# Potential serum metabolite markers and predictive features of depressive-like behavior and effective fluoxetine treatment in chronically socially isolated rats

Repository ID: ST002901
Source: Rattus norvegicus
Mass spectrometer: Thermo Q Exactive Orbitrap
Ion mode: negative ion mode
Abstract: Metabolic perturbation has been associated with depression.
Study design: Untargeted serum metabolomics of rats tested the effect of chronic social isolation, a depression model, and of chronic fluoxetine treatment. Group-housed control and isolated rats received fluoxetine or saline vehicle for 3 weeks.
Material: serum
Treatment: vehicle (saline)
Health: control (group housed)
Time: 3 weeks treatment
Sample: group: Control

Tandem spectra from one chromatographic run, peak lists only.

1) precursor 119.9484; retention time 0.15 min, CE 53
56.9595 = 34
57.8343 = 40
61.9882 = 1000
62.1536 = 36
118.4387 = 45

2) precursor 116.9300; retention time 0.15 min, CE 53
56.5761 = 840
63.8141 = 800
65.7080 = 910
75.4118 = 960
92.7624 = 849
110.5181 = 1000

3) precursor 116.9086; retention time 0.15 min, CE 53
50.1353 = 40
58.6517 = 46
62.7083 = 41
66.4873 = 37
73.0297 = 48
75.6657 = 37
99.9269 = 1000

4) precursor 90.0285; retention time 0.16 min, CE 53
51.5267 = 293
74.6673 = 295
78.1309 = 393
78.4178 = 361
90.0286 = 1000

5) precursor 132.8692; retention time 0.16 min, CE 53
72.0782 = 299
78.8304 = 241
80.6711 = 246
89.0637 = 214
132.8692 = 1000

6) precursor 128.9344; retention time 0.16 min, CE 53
52.2584 = 720
73.4419 = 751
82.7654 = 1000
83.8545 = 986

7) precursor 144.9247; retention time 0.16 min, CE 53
55.0940 = 775
67.6030 = 821
83.0507 = 912
136.4054 = 960
140.2139 = 1000

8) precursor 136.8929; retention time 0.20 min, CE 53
98.9099 = 339
99.9274 = 393
136.8936 = 1000

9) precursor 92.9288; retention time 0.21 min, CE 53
51.4624 = 411
51.5081 = 483
51.6669 = 402
55.8589 = 439
60.1057 = 443
65.0146 = 1000
72.9665 = 403
77.6192 = 498

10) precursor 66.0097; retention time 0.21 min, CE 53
55.5953 = 51
58.1687 = 51
62.7108 = 51
66.0097 = 1000

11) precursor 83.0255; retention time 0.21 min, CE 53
63.9134 = 389
67.0592 = 371
83.0256 = 1000

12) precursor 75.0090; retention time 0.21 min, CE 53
50.8669 = 372
51.6724 = 327
68.3188 = 374
75.0091 = 1000

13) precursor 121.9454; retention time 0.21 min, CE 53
50.3644 = 90
61.9882 = 1000
66.0065 = 95
70.7421 = 115
85.3181 = 114
96.8042 = 119
109.4954 = 136

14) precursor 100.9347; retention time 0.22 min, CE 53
59.6019 = 615
60.3446 = 556
65.3741 = 634
65.8577 = 550
81.1390 = 672
100.9346 = 1000

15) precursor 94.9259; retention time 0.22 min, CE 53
50.7022 = 705
51.2625 = 730
77.7537 = 777
77.8550 = 873
93.2253 = 1000

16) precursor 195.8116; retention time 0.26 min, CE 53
59.2523 = 819
59.6641 = 796
75.8195 = 881
98.2934 = 833
126.5371 = 1000
160.8436 = 999

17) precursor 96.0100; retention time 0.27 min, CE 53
50.0032 = 313
50.2416 = 181
59.3116 = 225
63.4432 = 262
68.0143 = 1000
73.6751 = 215
96.0105 = 350

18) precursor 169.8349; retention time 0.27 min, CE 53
76.3311 = 479
83.7921 = 390
90.0365 = 485
94.4206 = 353
99.2411 = 354
134.8670 = 1000
157.9253 = 366

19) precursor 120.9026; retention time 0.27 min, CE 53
51.1178 = 763
59.7871 = 709
78.5631 = 839
79.1360 = 818
102.3082 = 956
110.0425 = 1000
113.3793 = 963

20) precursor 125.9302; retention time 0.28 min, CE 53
50.0745 = 415
73.5612 = 591
76.2574 = 689
81.7825 = 662
87.5425 = 552
118.3639 = 625
123.7579 = 623
125.9301 = 1000

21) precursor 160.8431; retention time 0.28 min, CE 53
88.1089 = 1000
114.9448 = 988
116.9307 = 923
120.8589 = 790
124.0049 = 896

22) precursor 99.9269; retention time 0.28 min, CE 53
59.9482 = 616
81.4291 = 561
99.9270 = 1000

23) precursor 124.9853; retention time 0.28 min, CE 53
56.0247 = 519
61.9883 = 1000
62.0064 = 510
91.9757 = 661
123.0513 = 578

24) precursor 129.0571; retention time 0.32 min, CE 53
71.0963 = 776
73.5304 = 1000
85.3313 = 885
106.8466 = 965

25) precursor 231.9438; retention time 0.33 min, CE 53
56.2471 = 571
56.4123 = 560
61.9880 = 1000
82.4702 = 636
88.2659 = 760
110.7169 = 808
118.4874 = 729
119.8096 = 722
173.6465 = 918
181.2942 = 777
183.6764 = 738

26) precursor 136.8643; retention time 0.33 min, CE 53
62.2639 = 736
62.9923 = 865
64.7439 = 906
64.7637 = 925
74.4648 = 757
90.6641 = 914
118.6367 = 877
136.8644 = 1000

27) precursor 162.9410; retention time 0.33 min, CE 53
61.9883 = 1000
108.0297 = 716
129.9886 = 758
141.8264 = 930

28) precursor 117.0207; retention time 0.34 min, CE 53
50.5924 = 54
52.3388 = 61
91.8331 = 75
99.9269 = 1000
103.1114 = 62

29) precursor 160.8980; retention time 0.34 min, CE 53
54.1362 = 841
65.7484 = 934
71.3711 = 991
80.6231 = 987
123.8085 = 1000

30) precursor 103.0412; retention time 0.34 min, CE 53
81.0089 = 929
85.3897 = 1000

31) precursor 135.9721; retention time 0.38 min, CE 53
50.2463 = 928
123.2749 = 1000

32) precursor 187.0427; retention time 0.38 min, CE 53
50.9457 = 515
61.9882 = 563
68.0135 = 575
78.0865 = 565
115.0227 = 674
157.0826 = 763
187.0430 = 1000

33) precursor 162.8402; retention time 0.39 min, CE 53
58.6634 = 809
61.9883 = 1000
79.0875 = 703
81.7706 = 737
130.2644 = 798

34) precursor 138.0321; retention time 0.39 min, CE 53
54.5142 = 753
56.2143 = 709
66.7793 = 805
82.4298 = 755
95.2103 = 1000
130.6711 = 887

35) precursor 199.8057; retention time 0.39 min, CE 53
55.7194 = 801
72.8308 = 774
74.0751 = 775
88.9823 = 809
93.2992 = 917
95.1029 = 854
101.8310 = 1000
168.3249 = 922

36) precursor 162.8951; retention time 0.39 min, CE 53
61.9884 = 884
91.9753 = 1000
129.9759 = 778

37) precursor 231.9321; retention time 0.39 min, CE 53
56.0733 = 480
61.9882 = 1000
78.9822 = 482
200.1942 = 573

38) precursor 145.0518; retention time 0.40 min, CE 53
53.7934 = 698
83.1598 = 908
107.9091 = 992
129.3890 = 1000
132.0137 = 842
138.2414 = 921

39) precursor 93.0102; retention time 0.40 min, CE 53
53.4356 = 456
55.2923 = 465
62.5232 = 469
65.0144 = 1000
65.2943 = 540
70.3790 = 540
77.5981 = 506
93.0102 = 983

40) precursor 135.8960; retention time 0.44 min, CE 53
54.0332 = 832
57.0608 = 859
61.9887 = 1000
97.0461 = 923

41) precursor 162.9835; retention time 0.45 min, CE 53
61.9882 = 1000
63.3949 = 472
70.6077 = 539
73.5537 = 542
80.7328 = 544
91.4229 = 669
94.2216 = 542
103.9779 = 537
111.4149 = 517
149.9525 = 668

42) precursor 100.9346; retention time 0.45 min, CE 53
56.4794 = 946
79.1828 = 967
83.0796 = 1000

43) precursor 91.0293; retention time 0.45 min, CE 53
65.5205 = 842
76.0025 = 1000

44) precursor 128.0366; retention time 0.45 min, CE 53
52.6617 = 743
128.0370 = 1000

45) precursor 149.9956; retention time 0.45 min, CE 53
61.5569 = 823
105.6264 = 932
140.2078 = 1000

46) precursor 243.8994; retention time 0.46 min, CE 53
61.9883 = 1000
62.0182 = 429
74.9288 = 391
99.9266 = 769
107.0757 = 460
237.7549 = 498

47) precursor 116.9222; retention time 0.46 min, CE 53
50.1400 = 59
60.5016 = 55
80.1771 = 70
99.9269 = 1000

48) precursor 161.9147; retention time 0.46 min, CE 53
51.7285 = 442
54.2453 = 424
56.3433 = 468
62.1123 = 517
63.7204 = 498
82.4824 = 676
91.5208 = 546
95.4189 = 591
115.9223 = 1000
119.0187 = 577
141.0069 = 568

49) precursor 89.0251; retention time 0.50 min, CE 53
71.0138 = 35
72.9487 = 11
87.0092 = 21
89.0251 = 1000

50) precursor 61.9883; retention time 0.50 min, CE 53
61.9883 = 1000

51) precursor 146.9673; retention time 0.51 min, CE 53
51.0791 = 17
61.9884 = 1000
82.9474 = 18
91.9734 = 22

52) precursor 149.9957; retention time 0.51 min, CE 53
56.8845 = 358
57.5027 = 361
70.9068 = 366
106.0060 = 943
149.9959 = 1000

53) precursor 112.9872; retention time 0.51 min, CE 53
65.2495 = 166
68.3000 = 117
68.9957 = 1000

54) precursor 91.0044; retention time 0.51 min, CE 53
54.5274 = 811
66.8895 = 806
67.4366 = 1000

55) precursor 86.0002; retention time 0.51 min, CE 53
50.3797 = 183
51.7045 = 175
74.4315 = 265
86.0002 = 1000

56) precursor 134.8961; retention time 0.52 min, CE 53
91.9763 = 111
98.8842 = 101
99.9268 = 413
134.8960 = 1000

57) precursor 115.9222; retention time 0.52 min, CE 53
73.0564 = 502
89.1029 = 677
99.9269 = 1000
100.8564 = 542

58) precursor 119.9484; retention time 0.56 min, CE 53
51.8647 = 39
55.0238 = 39
55.8447 = 36
61.3818 = 39
61.9883 = 1000
71.6928 = 47
82.1300 = 50
101.4760 = 52

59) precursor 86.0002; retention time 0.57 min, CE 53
52.0601 = 742
58.0372 = 674
64.0610 = 959
64.9180 = 840
65.0676 = 823
66.9445 = 933
70.9573 = 1000
71.9140 = 802
72.9923 = 864
79.0381 = 917
79.9297 = 905
81.9058 = 988
83.9060 = 868

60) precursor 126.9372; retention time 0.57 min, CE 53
52.7025 = 276
55.5039 = 267
67.0675 = 275
82.9466 = 1000

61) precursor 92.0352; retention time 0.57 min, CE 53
57.3715 = 260
73.7533 = 272
92.0354 = 1000

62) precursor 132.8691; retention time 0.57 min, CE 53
51.2137 = 152
55.9143 = 202
89.3455 = 228
132.8693 = 1000

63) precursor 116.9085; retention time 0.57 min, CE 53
50.0304 = 55
65.0935 = 60
73.0296 = 67
99.9268 = 1000
110.1203 = 66

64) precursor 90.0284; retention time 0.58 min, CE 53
76.3063 = 416
90.0285 = 1000

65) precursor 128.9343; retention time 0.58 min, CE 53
56.7984 = 617
58.5338 = 665
84.9438 = 972
91.9740 = 1000

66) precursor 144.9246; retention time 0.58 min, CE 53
51.6733 = 729
56.0623 = 644
62.2085 = 826
66.3659 = 778
78.8937 = 844
89.0578 = 930
89.6876 = 1000
130.2700 = 833

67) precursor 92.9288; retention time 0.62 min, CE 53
79.5424 = 1000

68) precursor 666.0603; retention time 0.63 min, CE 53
99.9271 = 393
107.0262 = 254
127.1598 = 262
155.0593 = 252
184.0421 = 421
185.8552 = 342
483.5901 = 280
666.0591 = 1000

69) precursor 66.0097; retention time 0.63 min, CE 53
53.1937 = 53
58.5241 = 50
58.8587 = 57
59.4192 = 51
66.0098 = 1000

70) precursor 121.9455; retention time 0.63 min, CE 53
53.6107 = 120
58.7935 = 121
59.5135 = 140
61.9883 = 1000
75.5421 = 141
78.6596 = 116
80.0825 = 115
85.2385 = 138
112.3219 = 126
112.9521 = 140

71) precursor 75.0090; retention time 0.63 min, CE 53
56.8713 = 334
57.8316 = 363
68.6985 = 328
75.0091 = 1000

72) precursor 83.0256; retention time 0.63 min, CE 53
55.9098 = 285
67.0892 = 293
79.9516 = 320
83.0257 = 1000

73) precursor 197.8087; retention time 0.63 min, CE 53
51.8278 = 307
59.2997 = 406
64.5428 = 402
68.3488 = 352
162.8411 = 1000
176.4068 = 421
184.7610 = 432

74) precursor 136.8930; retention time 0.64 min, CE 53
65.8961 = 878
66.0380 = 805
91.9711 = 961
136.8932 = 1000
